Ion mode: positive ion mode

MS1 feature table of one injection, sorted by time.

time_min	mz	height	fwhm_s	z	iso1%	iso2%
2.15	344.684	1.2e4	3	2	32	-
2.15	390.213	1.2e4	1	1	22	-
2.15	461.249	1.0e4	2	1	24	-
2.15	521.268	8.4e3	2	2	55	-
2.15	250.103	6.7e3	2	-	-	-
2.15	218.151	6.7e3	2	-	-	-
2.15	360.498	5.0e3	2	-	-	-
2.15	363.657	3.3e3	2	2	30	-
2.15	488.283	3.2e3	2	-	-	-
2.15	220.023	3.1e3	7	-	-	-
2.16	407.215	4.9e3	2	-	-	-
2.16	201.122	4.5e3	3	-	-	-
2.16	501.142	1.2e4	2	2	45	-
2.16	400.117	3.0e3	3	-	-	-
2.17	219.053	1.8e4	3	-	-	-
2.17	157.083	1.7e4	3	-	-	-
2.18	173.928	3.1e3	33	-	-	-
2.18	70.013	5.3e3	113	-	-	-
2.18	255.010	3.5e3	4	-	-	-
2.18	366.545	3.5e3	2	-	-	-
2.18	430.697	3.1e3	2	-	-	-
2.18	390.540	3.1e3	2	-	-	-
2.19	316.050	4.4e3	3	-	-	-
2.19	236.995	4.0e3	3	-	-	-
2.20	207.109	1.1e4	2	1	12	-
2.20	284.168	9.2e3	2	-	-	-
2.20	218.151	7.7e3	73	-	-	-
2.20	118.122	7.3e3	21	-	-	-
2.20	384.890	5.5e3	2	3	39	-
2.20	134.117	5.5e3	122	-	-	-
2.20	378.553	3.7e3	2	-	-	-
2.21	187.055	3.2e3	40	-	-	-
2.22	232.154	2.2e4	2	1	13	-
2.22	402.186	1.7e4	2	2	42	-
2.22	334.159	1.6e4	2	-	-	-
2.22	446.734	3.4e3	2	-	-	-
2.22	316.143	2.0e4	2	2	30	-
2.22	261.782	5.2e3	2	-	-	-
2.22	615.307	4.6e3	2	1	31	-
2.22	349.206	4.3e3	2	-	-	-
2.23	373.195	1.3e4	2	2	33	-
2.23	392.169	9.5e3	2	2	37	-
2.23	637.288	6.5e3	2	-	-	-
2.23	259.107	4.6e3	3	-	-	-
2.23	411.145	3.5e3	2	-	-	-
2.23	452.143	3.5e3	3	2	46	-
2.23	300.191	3.1e3	3	-	-	-
2.23	430.229	2.2e4	2	1	20	-
2.23	472.757	1.9e4	2	2	48	-
2.23	376.196	1.8e4	2	2	47	-
2.23	185.164	1.4e4	2	1	12	-
2.23	388.152	1.3e4	3	2	35	-
2.23	334.649	1.3e4	2	-	-	-
2.23	395.170	1.3e4	2	2	43	-
2.23	767.360	7.8e3	1	-	-	-
2.23	269.109	5.7e3	2	-	-	-
2.23	377.192	5.3e3	2	2	29	-
2.23	517.493	5.0e3	2	-	-	-
2.23	391.669	4.0e3	2	-	-	-
2.23	375.177	4.0e3	2	-	-	-
2.23	325.643	3.6e3	2	-	-	-
2.23	326.137	3.5e3	2	-	-	-
2.23	251.133	3.0e3	2	3	48	-
2.24	403.158	1.3e4	2	2	36	-
2.24	751.393	6.2e3	2	1	42	-
2.24	530.737	6.1e3	2	-	-	-
2.24	419.211	5.8e3	2	-	-	-
2.24	375.675	3.4e3	3	-	-	-
2.24	218.974	4.7e3	11	-	-	-
2.24	301.074	3.3e3	19	-	-	-
2.25	420.257	4.6e3	2	-	-	-
2.26	206.048	7.7e3	2	-	-	-
2.26	390.211	1.2e4	2	-	-	-
2.26	480.264	1.2e4	2	2	46	-
2.26	255.945	1.1e4	6	-	-	-
2.26	403.877	1.1e4	2	3	58	-
2.26	532.283	9.4e3	1	-	-	-
2.26	536.799	8.0e3	2	2	61	-
2.26	466.217	6.9e3	2	-	-	-
2.26	461.249	6.6e3	2	1	35	-
2.26	236.070	6.0e3	14	-	-	-
2.26	605.310	4.7e3	2	2	63	-
2.26	303.412	4.1e3	1	-	-	-
2.26	229.152	3.5e3	3	-	-	-
2.26	270.191	3.4e3	3	-	-	-
2.26	533.295	3.0e3	2	-	-	-
2.27	296.134	1.7e4	2	-	-	-
2.27	236.999	4.7e3	4	-	-	-
2.27	502.251	4.3e3	2	1	21	-
2.28	330.825	8.2e3	2	3	47	-
2.28	495.732	6.8e3	2	2	47	-
2.28	312.172	6.4e3	2	3	46	-
2.28	451.264	4.7e3	2	1	23	-
2.28	251.629	4.4e3	2	-	-	-
2.28	169.045	4.4e3	120	-	-	-
2.28	316.052	4.2e3	7	-	-	-
2.28	181.069	3.7e3	2	-	-	-
2.29	359.657	1.3e4	3	2	31	-
2.29	273.951	7.8e3	2	-	-	-
2.29	240.108	5.5e3	1	3	35	-
2.29	207.109	3.6e3	3	-	-	-
2.29	366.527	3.2e3	3	3	48	-
2.30	239.149	1.3e4	3	-	-	-
2.30	272.933	7.0e3	26	-	-	-
2.30	239.966	5.9e3	23	1	24	-
2.30	136.061	4.4e3	6	-	-	-
2.30	235.106	4.3e3	3	-	-	-
2.30	129.978	4.1e3	24	-	-	-
2.30	277.103	3.8e3	4	-	-	-
2.30	257.975	5.7e3	4	-	-	-
2.30	230.138	5.5e3	4	-	-	-
2.30	361.124	3.6e3	2	-	-	-
2.31	298.096	1.0e4	5	1	18	-
2.31	347.691	4.3e3	2	-	-	-
2.31	353.217	3.1e3	4	-	-	-
2.31	566.756	7.0e3	2	2	37	-
2.31	428.228	4.9e3	2	-	-	-
2.31	408.728	3.1e3	2	1	33	-
2.32	641.832	4.1e3	2	2	50	-
2.32	490.248	3.8e3	2	-	-	-
2.33	348.174	7.1e3	2	-	-	-
2.33	346.222	7.1e3	2	-	-	-
2.33	284.068	1.0e4	2	-	-	-
2.33	273.071	6.7e3	2	-	-	-
2.33	229.152	6.5e3	4	-	-	-
2.33	702.342	4.1e3	2	-	-	-
2.33	311.029	3.6e3	3	-	-	-
2.33	131.071	3.4e3	3	-	-	-
2.33	469.114	3.2e3	2	-	-	-
2.34	447.132	2.2e4	2	1	20	-
2.34	243.044	2.0e4	2	-	-	-
2.34	306.038	1.5e4	2	1	12	-
2.34	160.075	1.3e4	2	-	-	-
2.34	373.001	9.8e3	3	-	-	-
2.34	680.357	9.2e3	3	1	36	-
2.34	91.054	7.7e3	2	-	-	-
2.34	341.011	7.5e3	2	-	-	-
2.34	302.081	6.8e3	2	-	-	-
2.34	243.682	4.7e3	2	-	-	-
2.34	193.520	4.1e3	2	-	-	-
2.34	531.083	3.8e3	2	-	-	-
2.34	391.009	3.5e3	3	-	-	-
2.34	249.062	3.5e3	2	-	-	-
2.34	279.092	6.9e3	22	-	-	-
2.35	410.975	3.1e3	3	-	-	-
2.36	708.359	1.6e4	2	2	43	-
2.36	566.893	1.2e4	3	-	-	-
2.36	708.107	1.2e4	2	2	100	-
2.36	567.090	1.0e4	2	-	-	-
2.36	590.312	4.8e3	3	2	77	-
2.36	574.676	4.2e3	2	-	-	-
2.36	590.570	3.5e3	2	-	-	-
2.36	717.595	3.2e3	3	2	87	-
2.37	529.280	1.5e4	2	-	-	-
2.37	529.027	1.2e4	2	2	71	-
2.37	566.692	8.4e3	2	-	-	-
2.37	574.480	6.0e3	2	-	-	-
2.37	538.766	6.0e3	2	-	-	-
2.37	538.514	4.9e3	2	-	-	-
2.37	717.843	4.4e3	2	2	82	-
2.37	547.630	4.3e3	2	3	92	-
2.37	574.281	3.4e3	3	-	-	-
2.37	394.213	3.3e3	2	-	-	-
2.37	386.626	9.7e3	2	2	34	-
2.37	734.299	8.5e3	2	1	31	-
2.37	273.955	6.8e3	5	-	-	-
2.37	705.027	6.7e3	2	3	131	-
2.38	410.227	6.0e3	2	-	-	-
2.38	335.856	5.7e3	2	3	47	-
2.38	441.330	3.4e3	1	-	-	-
2.38	341.857	3.2e3	2	-	-	-
2.38	257.975	5.5e3	3	1	22	-
2.38	512.277	3.5e3	2	2	69	-
2.38	221.169	3.4e3	2	-	-	-
2.39	114.091	1.9e4	2	-	-	-
2.39	255.945	1.1e4	3	-	-	-
2.39	218.148	7.2e3	4	-	-	-
2.39	274.965	3.0e3	6	-	-	-
2.40	273.951	7.2e3	4	-	-	-
2.40	561.538	6.4e3	2	-	-	-
2.40	413.138	5.5e3	2	-	-	-
2.40	561.289	4.9e3	3	2	100	-
2.40	824.753	3.3e3	2	-	-	-
2.40	593.305	3.1e3	2	-	-	-
2.41	618.815	1.7e4	2	-	-	-
2.41	618.558	1.2e4	2	2	88	-
2.41	118.121	6.2e3	7	-	-	-
2.41	414.230	5.0e3	2	-	-	-
2.41	500.761	4.6e3	3	2	30	-
2.41	593.547	4.0e3	3	2	42	-
2.41	628.052	4.0e3	3	2	78	-
2.41	502.840	3.3e3	2	-	-	-
2.41	619.314	5.3e3	3	-	-	-
2.41	346.220	5.3e3	2	-	-	-
2.41	500.519	4.6e3	3	2	59	-
2.41	343.199	3.7e3	3	-	-	-
2.41	624.317	3.2e3	2	3	58	-
2.42	239.966	6.4e3	5	-	-	-
2.42	359.209	3.4e3	2	-	-	-
2.42	655.851	3.4e3	2	2	79	-
2.42	593.797	3.4e3	2	-	-	-
2.42	455.207	1.5e4	2	3	58	-
2.42	341.659	1.3e4	2	2	29	-
2.42	663.335	1.3e4	2	2	66	-
2.42	255.942	1.2e4	22	-	-	-
2.42	332.421	9.9e3	2	-	-	-
2.42	450.208	8.0e3	2	-	-	-
2.42	441.198	6.5e3	2	2	46	-
2.42	437.571	5.4e3	2	3	77	-
2.42	448.569	5.3e3	3	3	65	-
2.42	332.672	4.6e3	2	-	-	-
2.42	442.777	3.7e3	2	-	-	-
2.42	485.230	3.7e3	3	-	-	-
2.42	682.306	3.3e3	2	2	77	-
2.43	261.143	2.0e4	2	-	-	-
2.43	341.906	8.9e3	2	-	-	-
2.43	601.316	7.9e3	2	1	27	-
2.43	530.287	5.0e3	2	3	85	-
2.43	676.333	4.9e3	3	-	-	-
2.43	476.715	4.5e3	2	2	66	-
2.43	327.914	3.8e3	3	-	-	-
2.43	328.170	3.6e3	2	-	-	-
2.43	676.083	3.6e3	3	-	-	-
2.43	397.971	3.3e3	2	2	56	-
2.43	320.135	3.3e3	2	-	-	-
2.43	273.653	3.3e3	2	-	-	-
2.43	450.703	3.2e3	2	-	-	-
2.43	572.288	2.1e4	2	3	88	-
2.43	429.721	1.4e4	2	-	-	-
2.43	549.752	7.8e3	2	2	60	-
2.43	429.974	6.9e3	2	-	-	-
2.43	438.956	6.5e3	2	-	-	-
2.43	584.936	3.9e3	2	3	111	-
2.43	379.484	3.8e3	2	-	-	-
2.43	160.073	3.5e3	2	-	-	-
2.44	283.175	2.0e4	2	1	13	-
2.44	366.840	6.2e3	2	3	60	-
2.44	439.206	6.1e3	1	-	-	-
2.44	321.128	4.0e3	2	-	-	-
2.44	662.333	5.2e3	2	3	95	-
2.44	627.827	4.1e3	2	-	-	-
2.45	155.153	7.4e3	2	-	-	-
2.45	504.934	4.6e3	2	3	79	-
2.45	89.507	3.2e3	117	-	-	-
2.45	257.975	5.7e3	10	-	-	-
2.46	382.220	5.5e3	3	1	24	-
2.46	460.168	3.6e3	2	3	75	-
2.47	651.806	1.6e4	2	2	66	-
2.47	447.522	1.5e4	2	3	70	-
2.47	486.290	7.2e3	2	-	-	-
2.47	359.165	5.6e3	2	-	-	-
2.47	176.554	4.6e3	43	-	-	-
2.47	670.780	3.8e3	2	2	63	-
2.47	442.198	3.4e3	3	-	-	-
2.48	461.250	1.3e4	2	3	67	-
2.48	454.726	8.5e3	2	2	52	-
2.48	691.368	6.8e3	2	2	62	-
2.48	515.316	5.5e3	2	-	-	-
2.48	353.907	5.4e3	2	-	-	-
2.48	309.175	5.4e3	1	-	-	-
2.48	506.519	5.2e3	2	-	-	-
2.48	443.685	4.7e3	3	2	50	-
2.48	506.267	4.5e3	2	-	-	-
2.48	687.323	1.4e4	2	2	69	-
2.48	471.204	1.4e4	2	3	75	-
2.48	353.654	7.4e3	2	2	31	-
2.48	662.660	6.4e3	3	3	95	-
2.48	301.119	5.8e3	4	-	-	-
2.48	630.809	5.8e3	2	-	-	-
2.48	473.900	4.8e3	2	3	86	-
2.48	631.065	4.2e3	2	-	-	-
2.48	483.851	4.1e3	1	3	61	-
2.48	706.295	3.8e3	2	2	57	-
2.48	686.287	3.2e3	2	-	-	-
2.49	367.909	1.7e4	2	2	36	-
2.49	368.159	1.3e4	2	-	-	-
2.49	502.855	7.2e3	3	3	84	-
2.49	617.325	7.0e3	2	1	31	-
2.49	377.397	6.2e3	2	2	32	-
2.49	304.160	5.2e3	3	-	-	-
2.49	377.650	4.6e3	2	-	-	-
2.49	507.718	3.1e3	2	-	-	-
2.49	630.558	3.0e3	2	1	31	-
2.49	515.506	3.0e3	2	-	-	-
2.49	484.885	8.2e3	2	3	90	-
2.49	502.863	8.0e3	2	-	-	-
2.49	734.804	6.9e3	2	2	67	-
2.49	726.828	4.4e3	2	2	72	-
2.49	384.769	3.8e3	2	2	50	-
2.49	497.535	3.5e3	2	3	88	-
2.49	363.914	3.2e3	2	-	-	-
2.49	255.010	3.1e3	10	-	-	-
2.50	174.022	7.6e3	2	-	-	-
2.50	760.879	7.3e3	3	1	41	-
2.50	505.263	5.4e3	2	3	73	-
2.50	241.976	3.2e3	4	-	-	-
2.50	520.240	1.1e4	3	3	75	-
2.51	465.232	1.6e4	2	-	-	-
2.51	269.126	6.6e3	2	-	-	-
2.51	450.913	3.5e3	2	3	81	-
2.52	198.939	2.1e4	1	-	-	-
2.52	273.955	1.0e4	31	-	-	-
2.52	231.909	1.0e4	2	-	-	-
2.52	120.080	9.4e3	3	-	-	-
2.52	280.096	7.6e3	1	-	-	-
2.52	259.989	5.5e3	2	-	-	-
2.52	216.949	4.2e3	1	-	-	-
2.52	585.372	1.0e4	2	-	-	-
2.53	396.418	8.3e3	2	1	39	-
2.53	581.184	3.5e3	2	3	78	-
2.53	564.604	3.4e3	3	3	84	-
2.53	417.244	2.1e4	2	1	18	-
2.53	795.329	2.0e4	2	2	101	-
2.53	521.732	2.0e4	1	2	55	-
2.53	548.529	1.9e4	3	3	83	-
2.53	396.671	1.8e4	2	-	-	-
2.53	528.554	1.7e4	2	3	61	-
2.53	622.293	1.6e4	2	1	34	-
2.53	842.377	1.6e4	2	-	-	-
2.53	398.168	1.6e4	2	2	64	-
2.53	398.420	1.4e4	2	-	-	-
2.53	745.382	1.3e4	2	1	36	-
2.53	504.582	1.3e4	2	3	80	-
2.53	541.206	1.3e4	2	1	22	107
2.53	557.250	1.2e4	2	2	61	-
2.53	146.060	1.2e4	2	-	-	-
2.53	411.651	1.1e4	2	2	34	-
2.53	304.161	1.1e4	2	-	-	-
2.53	814.307	1.0e4	2	2	82	-
2.53	457.213	9.8e3	2	2	50	-
2.53	688.359	9.2e3	3	1	30	-
2.53	314.544	8.9e3	2	-	-	-
2.53	787.345	8.6e3	2	2	68	-
2.53	528.224	8.0e3	3	-	-	-
2.53	411.901	8.0e3	2	-	-	-
2.53	536.885	7.7e3	2	-	-	-
2.53	806.318	7.4e3	2	2	82	-
2.53	406.156	7.3e3	2	-	-	-
2.53	543.879	7.1e3	2	-	-	-
2.53	537.883	7.1e3	2	3	85	-
2.53	402.916	6.5e3	2	-	-	-
2.53	393.928	6.3e3	2	-	-	-
2.53	407.655	5.8e3	2	2	57	-
2.53	383.193	5.6e3	2	2	42	-
2.53	537.209	5.2e3	2	3	49	-
2.53	421.696	4.9e3	2	-	-	-
2.53	405.903	4.6e3	2	-	-	-
2.53	394.174	4.4e3	2	-	-	-
2.53	540.870	4.4e3	2	-	-	-
2.53	389.680	4.3e3	2	-	-	-
2.53	589.317	4.3e3	1	-	-	-
2.53	792.326	4.2e3	2	2	55	-
2.53	383.441	4.2e3	2	-	-	-
2.53	568.869	4.2e3	2	-	-	-
2.53	314.743	4.0e3	2	-	-	-
2.53	403.162	3.9e3	2	-	-	-
2.53	540.708	3.9e3	2	-	-	-
2.53	553.852	3.6e3	2	3	67	-
2.53	822.286	3.5e3	2	1	44	-
2.53	541.874	3.2e3	2	3	84	-
2.54	521.738	1.6e4	3	2	69	-
2.54	295.128	1.1e4	2	-	-	-
2.54	913.410	7.7e3	2	1	51	-
2.54	614.288	5.3e3	2	2	46	-
2.54	406.406	4.6e3	2	-	-	-
2.54	192.065	4.5e3	2	-	-	-
2.54	397.871	3.7e3	3	-	-	-
2.54	594.804	1.9e4	2	2	59	-
2.54	409.523	1.0e4	2	3	61	-
2.54	263.138	9.8e3	3	-	-	-
2.54	521.269	5.9e3	2	-	-	-
2.54	588.773	5.5e3	2	-	-	-
2.54	307.397	5.2e3	2	-	-	-
2.54	195.088	3.6e3	2	-	-	-
2.55	588.524	5.6e3	2	-	-	-
2.55	560.252	5.3e3	2	3	67	-
2.55	820.902	4.0e3	2	2	95	-
2.55	366.212	3.1e3	3	-	-	-
2.56	130.159	4.1e3	8	-	-	-
2.56	344.227	1.7e4	2	1	15	-
2.56	365.157	5.0e3	2	-	-	-
2.56	333.802	3.2e3	2	-	-	-
2.57	481.224	1.5e4	2	2	54	-
2.57	236.999	5.1e3	3	-	-	-
2.57	519.244	1.6e4	3	2	52	-
2.57	378.159	1.3e4	2	3	52	-
2.57	381.675	6.2e3	2	2	46	-
2.57	359.153	5.9e3	2	-	-	-
2.57	566.731	4.9e3	2	2	53	-
2.57	218.977	4.2e3	5	-	-	-
2.58	463.912	3.3e3	2	3	65	-
2.58	147.035	4.1e3	15	-	-	-
2.59	386.730	4.1e3	2	-	-	-
2.59	401.838	1.5e4	2	3	63	-
2.59	602.249	5.2e3	2	2	55	-
2.59	471.596	5.2e3	2	3	65	-
2.60	461.267	8.9e3	2	2	49	-
2.60	414.486	3.5e3	2	3	63	-
2.60	272.933	7.6e3	19	-	-	-
2.60	456.233	5.5e3	2	2	48	-
